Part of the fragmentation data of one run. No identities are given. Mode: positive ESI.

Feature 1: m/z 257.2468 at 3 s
#,mz,intensity
1,197.0789,96
2,194.9912,96
3,186.1112,129
4,185.9919,92
5,185.1253,107
6,179.9682,152
7,177.0298,189
8,171.0821,91
9,165.9952,105
10,159.9852,109
11,157.9249,87
12,154.9758,98
13,153.9479,136
14,150.9337,94
15,146.9137,80
16,136.9576,145
17,136.0498,102
18,135.0176,78
19,134.9634,116
20,132.9717,132
21,122.9680,109
22,119.0057,82
23,117.0876,103
24,116.9994,178
25,113.9551,78
26,98.9858,999
27,95.0855,94
28,46.9200,121

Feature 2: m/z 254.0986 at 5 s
#,mz,intensity
1,227.0953,82
2,203.0740,61
3,200.9389,69
4,194.9995,65
5,190.9454,99
6,188.8906,76
7,184.9089,75
8,177.0296,122
9,172.0953,71
10,165.0488,98
11,164.9006,60
12,160.0003,64
13,159.0182,119
14,154.9708,122
15,152.9713,101
16,136.9603,177
17,134.9898,65
18,134.9628,312
19,132.9052,75
20,116.9959,129
21,116.0080,85
22,114.9313,89
23,104.9938,74
24,99.0070,83
25,98.9856,999
26,87.0449,154
27,84.9572,76
28,81.9609,95

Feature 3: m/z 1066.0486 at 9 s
#,mz,intensity
1,977.9475,50
2,949.2404,42
3,944.9926,114
4,943.9904,444
5,921.9979,48
6,907.5010,57
7,901.9815,38
8,897.9736,39
9,829.6295,40
10,829.2631,59
11,798.2036,39
12,773.0342,39
13,769.1644,37
14,743.3329,43
15,738.2736,46
16,735.3326,42
17,732.3167,45
18,728.3302,39
19,723.0282,38
20,695.4766,42
21,688.9228,43
22,489.7927,49
23,437.0908,40
24,395.9413,47
25,343.0513,44
26,217.0673,43
27,146.0507,85
28,145.0465,999

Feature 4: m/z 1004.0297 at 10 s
#,mz,intensity
1,945.9969,102
2,944.9861,247
3,943.9923,999
4,911.6681,48
5,894.3433,48
6,838.3275,61
7,821.3073,49
8,812.3470,64
9,774.8373,50
10,772.2606,54
11,718.7846,48
12,715.8508,52
13,690.6824,65
14,688.1924,56
15,650.3781,79
16,641.8631,47
17,636.6105,80
18,629.3928,51
19,615.7912,52
20,615.5643,65
21,580.0262,60
22,458.9030,51
23,445.3382,59
24,442.4731,66
25,436.2516,70
26,400.9136,54
27,393.0273,51
28,145.0490,78

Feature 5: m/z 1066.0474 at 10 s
#,mz,intensity
1,945.9858,63
2,945.6414,50
3,944.9896,208
4,943.9915,495
5,922.0394,55
6,913.1326,49
7,902.7811,50
8,839.7435,61
9,813.4177,66
10,809.2612,57
11,787.8347,56
12,784.1393,61
13,696.8924,62
14,689.9559,69
15,688.7083,48
16,666.3283,55
17,647.8653,59
18,635.2714,59
19,615.1939,63
20,522.8921,54
21,504.8704,60
22,241.0640,47
23,229.7814,47
24,172.0938,61
25,146.9966,48
26,146.0461,119
27,145.0464,999
28,136.0451,76

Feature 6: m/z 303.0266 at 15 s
#,mz,intensity
1,286.1524,70
2,285.1419,83
3,285.0728,74
4,270.0862,106
5,244.0835,65
6,243.1236,67
7,237.1220,92
8,236.9421,68
9,232.1084,69
10,231.9661,66
11,231.1341,93
12,216.8540,109
13,214.1236,85
14,213.1227,999
15,212.8522,261
16,199.1075,64
17,195.1154,98
18,187.0974,78
19,159.0540,79
20,153.1033,146
21,151.0870,132
22,150.0576,91
23,123.0904,182
24,122.0826,109
25,109.0791,70
26,94.0657,92
27,85.0271,84
28,84.0813,90

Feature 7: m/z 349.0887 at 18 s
#,mz,intensity
1,349.0878,999
2,347.1592,328
3,285.1300,127
4,257.1305,145
5,249.1215,125
6,238.1100,125
7,226.1061,169
8,224.1005,138
9,220.1167,208
10,208.0967,151
11,202.1081,216
12,201.1185,164
13,196.0955,209
14,184.1016,133
15,173.1288,328
16,170.0862,125
17,168.0684,144
18,154.0864,191
19,152.0713,172
20,141.1021,128
21,132.0997,158
22,130.0871,141
23,129.0997,162
24,124.0740,171
25,120.0815,135
26,110.0698,128
27,86.0960,216
28,84.0806,128

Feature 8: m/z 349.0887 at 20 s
#,mz,intensity
1,349.0883,999
2,347.1613,370
3,306.1497,126
4,286.1413,144
5,285.1331,166
6,235.1182,175
7,223.1429,181
8,220.1182,250
9,201.1176,172
10,201.0927,166
11,192.1001,150
12,187.1408,151
13,187.0892,132
14,175.1192,124
15,166.0859,134
16,159.1488,138
17,156.1052,130
18,147.1156,178
19,145.0757,129
20,137.0702,129
21,136.0725,129
22,130.0511,204
23,128.1086,140
24,120.0786,297
25,110.0671,168
26,102.0532,131
27,86.0963,149
28,82.0667,222

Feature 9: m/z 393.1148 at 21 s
#,mz,intensity
1,393.1148,999
2,391.1863,107
3,374.1179,94
4,362.1856,70
5,260.1578,69
6,219.1096,69
7,216.1156,80
8,211.1012,65
9,197.0951,71
10,196.0970,66
11,190.1412,86
12,187.0684,67
13,181.1292,67
14,176.1058,72
15,176.0821,71
16,174.8947,87
17,171.1105,79
18,170.0440,86
19,166.0834,127
20,156.0755,84
21,148.0633,80
22,132.1034,70
23,130.0497,77
24,111.0409,72
25,97.0301,86
26,86.0977,80
27,84.0822,88
28,84.0444,86

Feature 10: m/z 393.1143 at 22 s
#,mz,intensity
1,393.1134,999
2,391.1924,110
3,339.1513,146
4,321.0925,81
5,288.1298,83
6,260.1109,85
7,258.1074,98
8,230.1387,102
9,228.0818,94
10,214.1467,86
11,214.1217,86
12,212.8557,101
13,194.0798,100
14,192.0992,85
15,190.0828,100
16,188.1308,96
17,180.0853,79
18,172.0742,128
19,162.0730,82
20,142.0839,114
21,136.0743,94
22,132.1007,118
23,130.0864,153
24,129.1004,109
25,120.0816,154
26,110.0694,149
27,107.0492,93
28,86.0971,129

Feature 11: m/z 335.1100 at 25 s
#,mz,intensity
1,335.1147,723
2,333.1454,855
3,333.1139,611
4,291.1309,352
5,290.1447,367
6,288.1311,345
7,276.1259,364
8,275.1058,628
9,258.1192,486
10,247.1248,362
11,220.1133,393
12,217.1011,434
13,209.1279,728
14,202.1105,376
15,201.1234,407
16,190.1103,405
17,187.1434,970
18,187.0909,398
19,180.0965,431
20,164.1096,340
21,162.0924,419
22,160.0845,350
23,142.1193,381
24,137.0632,450
25,134.0615,398
26,130.0479,441
27,120.0790,999
28,86.0961,424

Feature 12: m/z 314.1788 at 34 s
#,mz,intensity
1,314.1771,386
2,312.1379,342
3,286.1495,999
4,270.1484,393
5,270.1125,350
6,260.0913,473
7,223.1138,358
8,218.0814,414
9,213.1049,340
10,208.0979,670
11,196.1163,391
12,196.0687,410
13,195.1135,396
14,195.0660,508
15,185.0919,517
16,182.1022,349
17,167.0819,706
18,150.0882,541
19,136.0737,436
20,133.0837,442
21,131.0689,370
22,120.0804,401
23,116.0705,352
24,114.0654,377
25,112.0749,442
26,108.0433,337
27,103.0387,866
28,89.0611,366

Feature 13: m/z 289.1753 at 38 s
#,mz,intensity
1,289.1746,999
2,272.0909,142
3,246.0069,129
4,244.1389,119
5,244.0989,97
6,229.1113,128
7,228.1028,133
8,226.0905,92
9,218.0114,126
10,214.0816,100
11,199.0807,110
12,196.1091,96
13,189.1238,251
14,186.0883,135
15,179.0690,102
16,160.0929,98
17,159.0920,93
18,156.9894,92
19,151.0436,96
20,143.1196,102
21,132.0807,119
22,129.1022,114
23,113.0718,108
24,111.0431,89
25,101.0602,241
26,100.0748,110
27,97.0642,105
28,84.0783,117

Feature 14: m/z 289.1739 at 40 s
#,mz,intensity
1,289.1726,999
2,276.1208,112
3,272.1271,111
4,245.1303,108
5,244.1289,119
6,231.0829,172
7,214.0851,144
8,203.0172,148
9,202.0856,105
10,200.0300,101
11,189.1215,195
12,188.0711,137
13,186.0921,103
14,180.0871,118
15,178.0932,146
16,176.0694,101
17,166.0873,106
18,160.0851,117
19,152.0717,139
20,136.0721,111
21,135.0429,107
22,123.0455,111
23,120.0796,110
24,110.0711,203
25,106.0640,153
26,101.0586,223
27,100.0748,141
28,86.0968,169

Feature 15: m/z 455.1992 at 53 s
#,mz,intensity
1,425.0670,155
2,394.0802,164
3,353.1250,149
4,324.1423,183
5,282.9581,183
6,241.1028,153
7,231.0974,252
8,229.1487,155
9,225.0805,202
10,224.0765,317
11,223.0718,999
12,213.0860,170
13,207.0654,246
14,204.0943,204
15,198.0746,193
16,196.1048,174
17,195.0757,575
18,189.1038,143
19,188.0694,292
20,181.0579,254
21,177.0040,143
22,157.0766,151
23,152.0102,237
24,149.1219,149
25,128.0660,153
26,120.0795,237
27,116.0729,172
28,85.0269,161

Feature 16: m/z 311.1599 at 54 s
#,mz,intensity
1,311.1595,512
2,309.1797,329
3,254.0997,293
4,250.1031,302
5,235.1090,296
6,223.1440,361
7,220.0965,337
8,211.1040,999
9,208.0954,576
10,195.0632,337
11,193.0929,315
12,180.1042,288
13,167.0362,320
14,166.0914,434
15,160.0757,401
16,160.0418,304
17,153.0774,369
18,151.0829,382
19,150.0575,350
20,136.0773,490
21,131.0522,353
22,130.0634,304
23,129.1006,318
24,120.0849,283
25,112.0804,447
26,111.0572,646
27,103.0421,369
28,101.0574,512

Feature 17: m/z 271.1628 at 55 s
#,mz,intensity
1,271.1659,999
2,269.1452,260
3,226.0831,192
4,211.0802,262
5,206.0969,201
6,197.1404,177
7,197.0678,180
8,192.0651,314
9,184.1055,244
10,182.0117,175
11,166.0858,214
12,164.0308,266
13,162.0666,173
14,156.0781,180
15,151.0841,262
16,146.0620,244
17,145.0779,201
18,136.0754,404
19,130.0627,186
20,128.0702,272
21,124.0776,298
22,110.0974,205
23,107.0470,266
24,103.0364,264
25,99.0447,171
26,98.9853,290
27,94.0681,240
28,84.0836,182

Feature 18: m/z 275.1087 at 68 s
#,mz,intensity
1,275.1078,999
2,256.0916,218
3,232.0719,222
4,229.0968,276
5,228.0928,220
6,218.1094,305
7,217.1029,353
8,214.0866,266
9,205.0493,228
10,189.1033,343
11,189.0547,237
12,187.0382,268
13,186.0522,311
14,177.0659,337
15,169.0985,264
16,168.0970,255
17,166.0836,214
18,163.0226,230
19,160.0777,440
20,159.0918,299
21,158.0964,226
22,150.0544,282
23,144.0797,328
24,142.0633,372
25,141.0631,222
26,140.0189,243
27,132.0785,347
28,127.0076,706

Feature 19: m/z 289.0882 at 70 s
#,mz,intensity
1,289.0880,999
2,273.1203,366
3,246.1062,279
4,245.1183,207
5,244.0984,273
6,243.0881,194
7,231.0791,288
8,227.0780,245
9,215.0665,212
10,212.0688,350
11,209.0985,207
12,198.0539,222
13,189.0189,186
14,188.0721,187
15,173.0495,214
16,156.0726,255
17,146.0576,279
18,145.0760,191
19,144.0791,200
20,143.1178,192
21,141.1046,248
22,136.0769,278
23,132.1019,182
24,132.0803,233
25,130.0850,223
26,130.0643,238
27,118.0672,235
28,86.0971,279

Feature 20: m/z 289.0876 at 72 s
#,mz,intensity
1,289.0888,999
2,287.1400,209
3,254.1127,119
4,245.1262,141
5,244.0968,130
6,242.1385,116
7,232.0873,141
8,231.0820,392
9,230.0807,212
10,227.0854,134
11,212.0686,176
12,200.0698,119
13,198.0903,142
14,198.0541,148
15,197.0891,171
16,190.0855,163
17,188.0707,146
18,184.0720,154
19,173.1294,122
20,165.0497,148
21,161.0607,119
22,147.0764,133
23,138.0918,124
24,132.0996,130
25,126.0922,160
26,117.0703,136
27,105.0695,130
28,102.0547,122

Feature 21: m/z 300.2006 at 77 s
#,mz,intensity
1,298.1835,405
2,284.0739,413
3,283.1768,555
4,283.0711,477
5,239.0897,399
6,227.0967,488
7,225.0239,661
8,214.1210,357
9,209.0849,405
10,207.0914,413
11,202.0812,525
12,199.0851,391
13,196.1069,380
14,195.0052,458
15,182.0286,357
16,179.0160,486
17,177.1111,438
18,177.0564,408
19,165.1009,382
20,158.1181,410
21,154.0836,355
22,134.0576,360
23,133.0848,999
24,110.0977,519
25,110.0700,394
26,105.0712,360
27,89.0616,910
28,84.0798,542

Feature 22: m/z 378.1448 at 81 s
#,mz,intensity
1,378.1440,296
2,331.1345,48
3,321.1407,41
4,320.1370,180
5,319.1353,999
6,262.1345,40
7,261.1290,87
8,201.1219,33
9,144.0792,54
10,136.0741,41
11,120.0809,65
12,95.0484,32

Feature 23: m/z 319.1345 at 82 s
#,mz,intensity
1,319.1365,999
2,317.1536,172
3,303.1402,162
4,302.1274,145
5,301.1168,103
6,261.1312,293
7,230.0811,92
8,225.0949,102
9,219.1129,92
10,217.0262,99
11,211.0874,251
12,205.0915,95
13,203.0905,155
14,202.0844,116
15,193.0451,103
16,188.0687,117
17,185.0676,93
18,177.0968,97
19,172.1325,197
20,162.0937,101
21,158.0820,97
22,152.0724,100
23,146.0594,108
24,136.0768,198
25,129.1006,116
26,120.0815,113
27,110.0701,127
28,100.0748,101

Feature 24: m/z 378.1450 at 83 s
#,mz,intensity
1,378.1444,244
2,320.1361,189
3,319.1351,999
4,261.1296,122
5,213.0838,41
6,161.0693,41
7,144.0801,46
8,136.0748,52
9,120.0790,53

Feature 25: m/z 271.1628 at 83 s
#,mz,intensity
1,271.1627,999
2,252.1337,105
3,236.1414,103
4,223.1044,140
5,190.0877,86
6,179.1556,91
7,177.0784,86
8,172.0745,86
9,171.1117,88
10,166.0826,83
11,164.1255,104
12,156.0816,84
13,140.0172,121
14,136.0733,147
15,128.1424,83
16,124.0767,85
17,123.1002,87
18,122.0641,99
19,120.0636,92
20,115.0542,95
21,110.0955,93
22,110.0688,92
23,108.0804,93
24,100.0763,110
25,98.0617,89
26,94.0658,211
27,91.0540,141
28,82.0662,86

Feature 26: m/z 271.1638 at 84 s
#,mz,intensity
1,271.1640,999
2,269.1517,97
3,269.1259,79
4,228.0989,94
5,226.1054,113
6,225.1014,81
7,215.0845,75
8,209.1290,75
9,206.1126,75
10,206.0819,75
11,200.0680,77
12,193.0997,87
13,187.0928,75
14,180.1039,91
15,171.1121,159
16,170.0810,96
17,154.0870,147
18,153.1020,84
19,152.0723,113
20,144.1029,89
21,143.0502,90
22,136.0733,250
23,126.0909,79
24,110.0931,90
25,110.0656,82
26,105.0671,93
27,94.0643,192
28,81.0345,88

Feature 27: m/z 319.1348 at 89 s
#,mz,intensity
1,319.1350,999
2,317.1487,86
3,304.1675,70
4,303.1434,172
5,299.0980,85
6,285.1302,66
7,274.1403,77
8,273.1608,67
9,272.1225,82
10,262.1349,94
11,261.1293,521
12,219.1102,197
13,213.0953,70
14,211.0886,184
15,204.0981,75
16,203.0895,160
17,200.0692,76
18,188.0666,95
19,175.0424,79
20,172.1370,73
21,159.0874,114
22,149.0782,75
23,139.0856,85
24,137.0571,107
25,129.1053,71
26,110.0720,108
27,105.0355,86
28,91.0550,134

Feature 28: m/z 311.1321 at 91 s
#,mz,intensity
1,309.1763,335
2,295.1240,274
3,278.0977,322
4,277.1147,304
5,260.0889,500
6,250.1049,308
7,236.0919,424
8,218.0785,468
9,217.0965,279
10,208.0956,957
11,205.0978,282
12,192.1003,503
13,191.0835,314
14,190.0822,325
15,180.0997,428
16,178.1087,332
17,177.1016,309
18,176.0674,314
19,169.0578,282
20,167.0761,369
21,164.1043,295
22,162.0906,600
23,160.0388,270
24,150.0931,340
25,131.0675,280
26,130.0843,293
27,129.0997,437
28,103.0399,999

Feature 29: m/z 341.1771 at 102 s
#,mz,intensity
1,339.1875,871
2,323.1615,530
3,283.0544,472
4,281.0963,426
5,277.1075,429
6,242.1143,463
7,241.1204,999
8,239.1375,647
9,227.0957,429
10,210.1463,463
11,208.1080,411
12,208.0592,469
13,206.1187,539
14,205.0964,971
15,198.1097,496
16,194.0863,613
17,183.1145,582
18,183.0620,619
19,180.1050,573
20,164.0738,466
21,161.0692,411
22,136.0748,445
23,123.0546,656
24,120.0811,601
25,111.0428,435
26,108.0810,496
27,84.0815,785
28,84.0442,475

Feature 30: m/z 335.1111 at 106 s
#,mz,intensity
1,333.1142,999
2,307.1296,32
3,287.1089,33
4,277.1156,40
5,276.1155,84
6,275.1086,568
7,269.0751,30
8,255.1587,40
9,235.1032,32
10,217.1046,48
11,216.1166,35
12,210.1087,32
13,188.0714,37
14,180.0998,32
15,141.1008,35
16,136.0770,30
17,123.0818,47
18,120.0818,48

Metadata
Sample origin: Homo sapiens
Mass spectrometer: maXis (Bruker Daltonics maXis series)
Preparation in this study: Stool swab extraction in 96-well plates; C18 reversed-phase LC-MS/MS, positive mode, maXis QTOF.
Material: human stool
Dose: dilution factor 2
Dataset: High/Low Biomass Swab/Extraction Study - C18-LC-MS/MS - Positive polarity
